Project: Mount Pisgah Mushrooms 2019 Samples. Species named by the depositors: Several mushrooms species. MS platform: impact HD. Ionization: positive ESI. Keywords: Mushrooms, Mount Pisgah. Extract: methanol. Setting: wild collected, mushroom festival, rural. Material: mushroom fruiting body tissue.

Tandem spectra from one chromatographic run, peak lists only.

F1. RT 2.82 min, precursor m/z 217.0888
> 15 %: [83.0184 101.0309 111.0165 113.0322 127.0492 155.0473 173.0599]
≤ 15 %: [84.0217 99.0156 112.0203 115.0261 128.0347 129.0289 131.0592 137.0366 156.0520 174.0686 199.0108 217.0897]

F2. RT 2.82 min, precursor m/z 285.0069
> 15 %: [92.0198 108.0164 155.9878]
≤ 15 %: [65.0054 84.0500 93.0237 109.0200 110.0343 120.0539 129.9912 131.9874 156.9911 157.9851]

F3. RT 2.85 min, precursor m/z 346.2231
> 15 %: [86.0656 116.0077 134.0193 166.0641 184.0756 185.1432 202.0881]
≤ 15 %: [69.0362 70.0337 72.0474 84.0505 87.0693 95.0301 97.9947 110.0424 116.0443 120.0544 128.0075 130.0383 132.0763 136.0509 138.0656 142.0991 144.0572 156.0777 159.0671 170.0570 178.1139 185.0785 187.1234 188.0685 199.1598 203.0935 213.1423 231.1533 233.1317]

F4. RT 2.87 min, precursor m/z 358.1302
> 15 %: [125.0450 142.0400 144.0565 170.0382 171.0555 188.0504]
≤ 15 %: [70.0331 86.0661 99.0636 114.0274 116.0437 120.0541 126.0286 126.0483 127.0052 127.0605 129.0777 139.0614 141.0769 143.0482 145.0564 153.0435 154.0416 155.0463 156.0569 160.0532 172.0729 182.0391 183.0389 185.0772 186.0848 189.0537 198.0363 201.1043 295.0963 297.1081]

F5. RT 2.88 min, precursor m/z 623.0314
> 15 %: [393.9641 455.9809 475.9877 477.9848 540.0037 558.0153 623.0325]
≤ 15 %: [331.9429 351.9502 353.9447 413.9703 415.9662 457.9790 541.0094]

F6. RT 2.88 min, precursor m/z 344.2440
> 15 %: [72.0485 86.0662 132.0750 170.0587 183.0922 185.1441 231.1534]
≤ 15 %: [70.0314 84.0132 84.0496 87.0700 95.0301 110.0441 116.0441 120.0542 124.0494 130.0402 138.0664 140.0476 142.0628 146.0372 166.0361 170.0381 184.0789 185.0766 186.0856 186.1467 188.0505 188.0702 213.1044 213.1380 229.1395 243.0685 245.1717 282.1148 342.1085]

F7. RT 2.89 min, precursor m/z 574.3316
> 15 %: [70.0326 86.0658 101.0433 129.0769 130.0612 136.0516 141.0782 147.0888 169.0749 171.0910 183.1283 185.0754 187.1231 199.0878 201.1036 211.1262 213.0687 213.1054 215.1201 221.1116 226.1020 229.1377 242.1324 244.1125 260.1827 270.1309 299.6891 339.1915 340.1986 341.1714 370.2375 371.2210 378.1455 388.2482 440.2404 442.2260]

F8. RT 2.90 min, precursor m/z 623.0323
> 15 %: [393.9632 455.9831 475.9888 477.9852 540.0043 558.0148 623.0319]
≤ 15 %: [136.0509 249.1432 277.1396 289.9298 327.1938 331.9441 351.9491 353.9458 373.9529 405.2053 413.9695 415.9638 457.9761 541.0054]

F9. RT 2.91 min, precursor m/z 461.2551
> 15 %: [70.0327 72.0497 86.0657 110.0437 116.0449 120.0545 129.0776 132.0752 136.0518 169.0781 170.0383 171.0890 173.1066 183.0930 185.0784 185.1441 186.0810 186.1018 187.0849 187.1238 197.1096 201.1045 229.1005 229.1396 231.1511]
≤ 15 %: [141.0414 156.0787 159.0674 166.0653 169.1117 200.1217 202.1070 229.0730 233.1286 263.1217 404.1505]

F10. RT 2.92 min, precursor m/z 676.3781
> 15 %: [229.1376]
≤ 15 %: [70.0329 86.0664 120.0541 129.0774 136.0526 141.0790 157.1089 159.0696 169.0755 171.0904 185.1075 187.1243 188.0500 199.0890 205.0797 215.1206 230.1420 242.1324 268.1485 270.1298 286.1623 313.1757 330.1907 341.1740 342.1708 381.2387 514.2874 539.2778 553.2926 562.3021 610.3155 611.3265 673.3216 674.3342 676.3793]

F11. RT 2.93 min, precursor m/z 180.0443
> 15 %: [92.0200 120.0175]
≤ 15 %: [65.0067 79.0232 84.0496 91.0258 103.0266 104.0311 105.0394 106.0194 120.0528 121.0204 136.9654 138.0609 162.0319]

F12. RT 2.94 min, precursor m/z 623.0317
> 15 %: [475.9873 477.9847 540.0035 558.0151 623.0305]
≤ 15 %: [86.0657 331.9425 351.9482 353.9438 393.9619 413.9691 415.9660 455.9815 457.9790 478.9872 541.0120]

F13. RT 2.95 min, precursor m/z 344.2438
> 15 %: [72.0489 86.0658 116.0427 119.0462 120.0543 170.0407 172.0398 185.1443 203.0624]
≤ 15 %: [70.0320 84.0515 87.0684 110.0434 126.0650 127.0060 129.0775 130.0401 132.0552 132.0772 143.0212 146.0947 158.0931 159.0699 172.1140 176.0512 183.0732 185.0758 186.1518 188.0749 213.1412 214.0794 231.1513 243.0724 243.1521 285.0805 299.1472]

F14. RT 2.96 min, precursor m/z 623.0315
> 15 %: [393.9615 455.9828 475.9890 477.9845 540.0042 558.0146 623.0315]
≤ 15 %: [269.9217 289.9289 331.9421 333.9409 351.9501 353.9442 395.9569 413.9698 415.9649 457.9785 478.9819 541.0054]

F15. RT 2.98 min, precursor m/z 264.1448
> 15 %: [119.0467 120.0541 200.1237 218.1360]
≤ 15 %: [70.0312 79.0222 81.0400 91.0246 93.0394 98.9790 103.0259 105.0423 107.0209 110.0431 111.0165 115.0483 116.0424 117.0434 118.0389 121.0575 125.0812 128.0456 130.0391 132.0563 133.0602 143.0490 144.0568 145.0609 155.0462 156.0582 158.0748 185.1010 190.1391 201.1257 218.0660 219.1392]

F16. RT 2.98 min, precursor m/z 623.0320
> 15 %: [393.9615 477.9842 540.0029 558.0145 623.0303]
≤ 15 %: [120.0541 269.9227 289.9311 331.9408 413.9671 415.9658 455.9814 457.9797 475.9918 541.0056]

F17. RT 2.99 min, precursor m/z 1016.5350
> 15 %: [300.1066 383.1492 401.1576 482.2246 500.2325 745.3758 746.3822 753.3834 771.3871 772.3994 858.4623 1016.5360]
≤ 15 %: [86.0653 185.0700 272.1458 301.1118 472.2380 483.2306 501.2298 553.2584 561.2852 571.2764 614.2792 615.2701 654.3128 672.3185 727.3627 728.3637 747.3783 754.3845 859.4722 885.4403 886.4223 998.5330 999.5075 1000.5078]

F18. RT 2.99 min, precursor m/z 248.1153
> 15 %: [91.0259 109.0732 146.0483 159.0612]
≤ 15 %: [67.0221 88.9760 97.0728 99.0521 102.9971 104.9722 105.0413 107.0298 107.0545 110.0438 111.0156 117.0414 120.0527 121.9983 127.0062 127.0818 130.0396 131.0581 134.0446 141.0790 148.0528 149.0589 153.0458 154.9746 160.0636 161.0646 170.0340 185.0510 202.1139 203.1175 218.0123 233.0196]

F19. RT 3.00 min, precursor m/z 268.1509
> 15 %: [69.0119 70.0324 100.0474 116.0436 125.0810 128.0445]
≤ 15 %: [69.0372 79.0239 83.0301 98.0310 98.0684 109.0469 110.0421 117.0451 126.0834 129.0476 136.0406 139.0632 145.0772 185.0730 241.1387]

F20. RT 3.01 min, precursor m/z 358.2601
> 15 %: [86.0660 110.0437 199.1613]
≤ 15 %: [69.0369 84.0132 84.0504 87.0686 95.0301 120.0550 121.0551 127.0094 129.0771 130.0380 137.0333 140.0462 144.0559 161.0364 165.0786 167.0833 168.0433 170.0381 183.0739 185.0795 191.0847 200.0704 234.1297 236.1023 245.1681 248.1301 263.1123 282.1097 283.1212 287.1601 314.1376 316.2069 356.2098]

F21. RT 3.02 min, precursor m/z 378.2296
> 15 %: [70.0328 86.0659 120.0544 135.0432 136.0501 146.0367 219.0593 219.0832 229.1364 263.1230]
≤ 15 %: [84.0516 103.0255 107.0217 110.0431 121.0569 127.0037 129.0763 132.0777 148.0552 159.0678 166.0618 169.1104 171.0930 175.0639 176.0860 183.0928 183.1298 185.0765 189.0712 192.0453 217.1161 220.0648 233.1486 264.1270 287.1217 333.1325]

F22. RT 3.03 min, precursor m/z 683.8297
> 15 %: [86.0660 120.0550 126.0292 127.0317 138.0311 143.0934 166.0656 168.0438 171.0928 186.0543 186.1032 204.0681 205.0733 216.0808 265.1415 622.0297 642.3942 667.3040 681.3692]
≤ 15 %: [72.0479 84.0123 136.0525 156.0584 159.0699 167.0660 227.1608 263.1254 401.1393 428.2466 554.2223 601.2872 623.0265 638.3580 640.3793 643.4029 681.3328]

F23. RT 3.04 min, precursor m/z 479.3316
> 15 %: [70.0324 95.0564 105.0421 120.0541 123.0905 127.0065 129.0768 136.0511 157.0789 159.0674 169.0786 171.0955 183.0917 185.0791 185.1119 187.1252 195.0952 197.1120 207.0986 211.1301 221.1133 225.1096 235.1282 241.1423 249.1442 251.1260 265.1454 267.1604 283.1561 301.1830 319.1920 355.2217 389.2788 390.2767 407.2871 425.2990]

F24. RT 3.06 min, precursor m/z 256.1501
> 15 %: [72.0490 84.0501 86.0660 107.0577 111.0649 127.0065 211.0314]
≤ 15 %: [70.0340 85.0529 91.0229 93.0397 102.0596 110.0101 118.0587 120.0550 121.0792 130.0623 131.0640 136.0511 140.0814 149.0713 150.0376 155.0353 155.1292 156.0441 167.0834 169.0553 170.0442 180.0589 183.0345 185.0814 186.0861 195.0344 198.1278 215.0421 229.0419]

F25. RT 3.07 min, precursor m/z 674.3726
> 15 %: [86.0656 189.0665 199.0524 200.1198 201.1063 214.0991 217.0636 228.1168 229.1171 245.1694 270.1308 298.1263 299.1276 316.1390 359.2180 430.1864 431.1868 525.2645 543.2734]
≤ 15 %: [72.0479 129.0757 144.0420 183.0911 185.0757 199.1619 213.1043 218.0663 315.1552 327.1891 343.1516 385.1584 458.2888 515.2762 526.2457 544.2777 674.3677]

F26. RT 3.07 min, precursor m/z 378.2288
> 15 %: [120.0544 125.9986 185.0775 186.0821]
≤ 15 %: [70.0334 72.0490 82.0349 84.0482 86.0658 95.0549 105.0422 110.0429 121.0584 127.0061 129.0763 132.0543 132.0768 135.0428 144.0565 157.0437 159.0705 160.0712 162.0682 169.0566 170.0538 184.0706 185.1443 187.0762 188.0750 219.1323 229.0716 229.1384 247.0551 249.1279 265.1032 274.1684]

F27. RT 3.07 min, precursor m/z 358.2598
> 15 %: [86.0664 196.9800 199.1611 211.9923 356.1750]
≤ 15 %: [69.0385 70.0334 105.0406 110.0431 120.0547 125.9980 127.0036 129.0775 130.0406 132.0763 144.0551 146.0368 147.0889 185.0793 197.1080 197.9855 200.1647 210.1073 213.9920 227.1564 245.1674 247.0479 264.0276 283.0685 287.1247 295.0630 309.0464 310.1729 327.0625 329.0628 331.1762]

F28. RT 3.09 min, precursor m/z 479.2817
> 15 %: [86.0662 120.0532 136.0507 207.0944 235.0904 245.1687]
≤ 15 %: [110.0423 116.0444 129.0767 130.0234 130.0400 132.0582 137.0554 156.0548 159.0687 166.0654 169.0739 171.0396 173.1093 182.0648 185.0776 185.1068 186.0841 187.0652 187.1217 197.1121 208.0966 211.0751 215.1188 229.1372 230.1108 236.0939 243.0730 249.1419 263.1223 293.1576]

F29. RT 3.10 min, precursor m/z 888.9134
> 15 %: [229.1375 466.2234 498.2856]
≤ 15 %: [163.0384 169.0723 183.1288 188.0485 197.1086 203.0871 225.1060 226.1024 230.1398 243.0699 265.0526 270.1298 296.1889 314.1945 383.1763 417.2062 484.2358 485.2446 499.2850 555.7905 564.7972 565.3019 594.2367 613.3007 629.2961 631.3125 632.3125 633.3158 644.0168 645.3602 768.4303 882.4507 886.4120]

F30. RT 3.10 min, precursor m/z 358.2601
> 15 %: [86.0659 134.0193 170.0381 184.0767 202.0886]
≤ 15 %: [84.0497 97.9941 107.0564 110.0439 116.0071 120.0535 127.0062 129.0408 130.0405 130.0617 132.0751 144.0548 145.0760 156.0526 166.0649 169.0518 169.1134 171.0445 185.0794 187.1235 196.9805 197.1080 199.1617 210.1076 211.9911 215.0623 218.1351 243.0718 310.1712 327.0611 356.1664]
